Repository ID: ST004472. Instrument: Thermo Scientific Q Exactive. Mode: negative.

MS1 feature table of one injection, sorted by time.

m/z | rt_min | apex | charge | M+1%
457.153 | 2.35 | 1.6e5 | - | -
657.487 | 2.35 | 1.3e5 | - | -
635.503 | 2.35 | 1.2e5 | - | -
345.243 | 2.35 | 1.1e5 | - | -
231.139 | 2.35 | 1.1e5 | - | -
76.970 | 2.35 | 1.0e5 | - | -
821.528 | 2.35 | 9.5e4 | - | -
287.105 | 2.36 | 4.4e5 | - | -
357.279 | 2.36 | 4.4e5 | 1 | 29
342.247 | 2.36 | 3.3e5 | - | -
797.531 | 2.36 | 3.0e5 | - | -
335.152 | 2.36 | 2.5e5 | 2 | 46
608.475 | 2.36 | 1.9e5 | - | -
295.102 | 2.36 | 1.8e5 | - | -
371.165 | 2.36 | 1.6e5 | - | -
399.219 | 2.36 | 1.4e5 | - | -
647.597 | 2.36 | 1.3e5 | - | -
299.285 | 2.36 | 1.2e5 | - | -
605.456 | 2.36 | 9.4e4 | - | -
349.143 | 2.36 | 8.9e4 | - | -
607.472 | 2.36 | 2.6e5 | - | -
615.534 | 2.36 | 1.9e5 | 1 | 30
273.185 | 2.36 | 1.7e5 | - | -
651.628 | 2.36 | 1.6e5 | - | -
348.678 | 2.36 | 9.4e4 | - | -
649.613 | 2.37 | 5.0e5 | 1 | 42
288.609 | 2.37 | 3.3e5 | - | -
468.119 | 2.37 | 2.1e5 | - | -
489.324 | 2.37 | 1.5e5 | - | -
265.156 | 2.37 | 1.1e5 | - | -
459.344 | 2.37 | 1.1e5 | - | -
637.613 | 2.37 | 1.1e5 | - | -
745.501 | 2.37 | 6.2e5 | 1 | 49
95.952 | 2.37 | 3.4e5 | - | -
345.281 | 2.37 | 2.7e5 | - | -
255.124 | 2.37 | 1.9e5 | - | -
609.487 | 2.37 | 1.8e5 | - | -
365.267 | 2.37 | 1.7e5 | - | -
511.271 | 2.37 | 1.6e5 | - | -
613.519 | 2.38 | 7.2e5 | 1 | 34
589.519 | 2.38 | 4.0e5 | - | -
593.550 | 2.38 | 3.6e5 | 1 | 49
581.551 | 2.38 | 3.1e5 | - | -
570.545 | 2.38 | 2.8e5 | - | -
591.535 | 2.38 | 2.7e5 | 1 | 52
774.535 | 2.38 | 2.7e5 | - | -
225.113 | 2.38 | 2.2e5 | - | -
166.062 | 2.38 | 1.9e5 | - | -
209.118 | 2.38 | 1.8e5 | - | -
70.942 | 2.38 | 1.6e5 | - | -
314.216 | 2.38 | 3.8e5 | - | -
315.232 | 2.38 | 3.5e5 | - | -
595.566 | 2.38 | 2.9e5 | - | -
798.535 | 2.38 | 1.6e5 | - | -
585.487 | 2.39 | 5.1e5 | 1 | 42
300.200 | 2.39 | 4.4e5 | - | -
421.298 | 2.39 | 3.3e5 | - | -
199.097 | 2.39 | 2.0e5 | - | -
367.348 | 2.39 | 1.6e5 | - | -
785.495 | 2.39 | 1.4e5 | - | -
241.071 | 2.39 | 1.3e5 | - | -
393.240 | 2.40 | 5.2e5 | - | -
153.981 | 2.40 | 3.3e5 | - | -
381.058 | 2.40 | 2.6e5 | - | -
79.957 | 2.40 | 2.5e5 | - | -
289.110 | 2.40 | 1.9e5 | - | -
621.581 | 2.40 | 1.5e5 | - | -
324.200 | 2.40 | 1.5e5 | - | -
107.050 | 2.40 | 8.5e4 | - | -
640.248 | 2.40 | 8.4e4 | - | -
95.952 | 2.40 | 6.6e5 | - | -
235.170 | 2.40 | 5.2e5 | - | -
553.518 | 2.40 | 4.5e5 | 1 | 54
561.488 | 2.40 | 4.3e5 | - | -
341.269 | 2.40 | 3.2e5 | - | -
327.959 | 2.40 | 3.2e5 | - | -
323.295 | 2.40 | 3.0e5 | - | -
583.472 | 2.40 | 3.0e5 | - | -
294.619 | 2.40 | 2.7e5 | - | -
670.295 | 2.40 | 2.6e5 | - | -
122.975 | 2.40 | 2.4e5 | - | -
243.991 | 2.40 | 2.3e5 | - | -
246.007 | 2.40 | 2.1e5 | - | -
582.553 | 2.40 | 2.0e5 | - | -
233.013 | 2.40 | 1.6e5 | - | -
158.959 | 2.40 | 1.1e5 | - | -
460.158 | 2.40 | 9.5e4 | - | -
254.623 | 2.41 | 4.8e5 | - | -
255.132 | 2.41 | 4.5e5 | - | -
182.045 | 2.41 | 3.3e5 | - | -
319.241 | 2.41 | 2.0e5 | - | -
485.363 | 2.41 | 1.6e5 | - | -
592.362 | 2.41 | 6.4e5 | 2 | 81
773.532 | 2.41 | 5.6e5 | - | -
655.304 | 2.41 | 5.6e5 | - | -
480.278 | 2.41 | 3.5e5 | - | -
84.951 | 2.41 | 3.2e5 | - | -
377.235 | 2.41 | 2.5e5 | - | -
275.045 | 2.41 | 2.3e5 | - | -
278.221 | 2.41 | 2.1e5 | - | -
590.522 | 2.41 | 2.0e5 | - | -
500.137 | 2.41 | 8.4e4 | - | -
559.472 | 2.42 | 5.0e5 | 1 | 38
404.150 | 2.42 | 2.6e5 | - | -
562.491 | 2.42 | 2.6e5 | - | -
143.071 | 2.42 | 2.6e5 | - | -
487.341 | 2.42 | 2.1e5 | - | -
233.155 | 2.42 | 3.9e5 | - | -
271.228 | 2.42 | 3.0e5 | - | -
317.249 | 2.42 | 2.1e5 | - | -
446.326 | 2.42 | 2.0e5 | - | -
608.858 | 2.42 | 1.9e5 | - | -
185.118 | 2.42 | 1.9e5 | - | -
421.271 | 2.42 | 1.8e5 | - | -
578.244 | 2.42 | 1.8e5 | - | -
457.331 | 2.42 | 1.7e5 | - | -
399.089 | 2.42 | 1.7e5 | - | -
215.014 | 2.42 | 1.6e5 | - | -
275.201 | 2.42 | 1.6e5 | - | -
283.155 | 2.43 | 5.6e5 | - | -
525.487 | 2.43 | 4.5e5 | - | -
668.280 | 2.43 | 3.6e5 | - | -
328.664 | 2.43 | 3.0e5 | - | -
255.631 | 2.43 | 2.7e5 | - | -
154.014 | 2.43 | 2.1e5 | - | -
485.326 | 2.43 | 2.1e5 | - | -
393.267 | 2.43 | 2.1e5 | - | -
384.311 | 2.43 | 2.0e5 | - | -
249.150 | 2.43 | 1.9e5 | - | -
309.169 | 2.43 | 1.9e5 | - | -
489.324 | 2.43 | 1.6e5 | - | -
242.220 | 2.43 | 6.5e5 | - | -
272.168 | 2.43 | 5.0e5 | - | -
286.184 | 2.43 | 4.5e5 | - | -
444.163 | 2.43 | 4.2e5 | - | -
451.150 | 2.43 | 4.1e5 | 1 | 17
289.617 | 2.43 | 3.2e5 | - | -
73.029 | 2.43 | 2.8e5 | - | -
96.960 | 2.43 | 2.0e5 | - | -
593.368 | 2.43 | 2.0e5 | - | -
509.455 | 2.43 | 1.8e5 | - | -
375.256 | 2.43 | 1.7e5 | - | -
187.107 | 2.43 | 8.1e4 | - | -
171.102 | 2.44 | 7.2e5 | 1 | 8
163.040 | 2.44 | 4.8e5 | - | -
281.396 | 2.44 | 3.6e5 | - | -
329.269 | 2.44 | 3.5e5 | - | -
134.894 | 2.44 | 3.1e5 | - | -
239.107 | 2.44 | 2.9e5 | - | -
239.201 | 2.44 | 2.5e5 | - | -
256.365 | 2.44 | 6.8e5 | - | -
191.107 | 2.44 | 2.1e5 | - | -
375.220 | 2.44 | 1.7e5 | - | -
818.503 | 2.44 | 1.5e5 | - | -
497.456 | 2.44 | 1.2e5 | - | -
357.149 | 2.45 | 6.4e5 | 1 | 26
236.105 | 2.45 | 5.8e5 | - | -
187.097 | 2.45 | 4.8e5 | - | -
187.133 | 2.45 | 2.7e5 | - | -
608.357 | 2.45 | 2.1e5 | - | -
207.139 | 2.45 | 2.0e5 | - | -
270.076 | 2.45 | 1.9e5 | - | -
526.490 | 2.45 | 1.6e5 | - | -
251.201 | 2.45 | 1.5e5 | - | -
268.237 | 2.45 | 1.3e5 | - | -
145.050 | 2.45 | 8.1e4 | - | -
348.177 | 2.45 | 7.1e5 | 2 | 48
221.154 | 2.45 | 4.5e5 | - | -
341.671 | 2.45 | 3.2e5 | - | -
239.165 | 2.45 | 1.2e5 | - | -
265.217 | 2.45 | 1.1e5 | - | -
343.227 | 2.46 | 4.3e5 | - | -
301.238 | 2.46 | 3.2e5 | - | -
341.003 | 2.46 | 2.0e5 | - | -
340.137 | 2.46 | 2.0e5 | - | -
557.456 | 2.46 | 1.8e5 | - | -
229.208 | 2.46 | 1.3e5 | - | -
337.236 | 2.46 | 1.2e5 | - | -
466.307 | 2.46 | 1.1e5 | - | -
195.139 | 2.46 | 5.7e5 | - | -
223.170 | 2.46 | 4.8e5 | - | -
356.171 | 2.46 | 4.5e5 | 1 | 22
95.025 | 2.46 | 2.6e5 | - | -
251.012 | 2.46 | 1.7e5 | - | -
313.238 | 2.46 | 1.7e5 | - | -
449.150 | 2.46 | 1.6e5 | - | -
609.361 | 2.46 | 1.4e5 | - | -
545.314 | 2.46 | 1.4e5 | - | -
640.248 | 2.46 | 1.2e5 | - | -
445.166 | 2.46 | 1.1e5 | - | -
83.025 | 2.47 | 6.7e5 | - | -
225.186 | 2.47 | 4.0e5 | - | -
483.441 | 2.47 | 2.7e5 | 1 | 39
149.024 | 2.47 | 1.9e5 | - | -
220.146 | 2.47 | 1.7e5 | - | -
509.362 | 2.47 | 1.4e5 | - | -
221.104 | 2.47 | 1.4e5 | - | -
324.160 | 2.47 | 1.4e5 | - | -
280.191 | 2.47 | 1.0e5 | - | -
842.503 | 2.47 | 9.4e4 | - | -
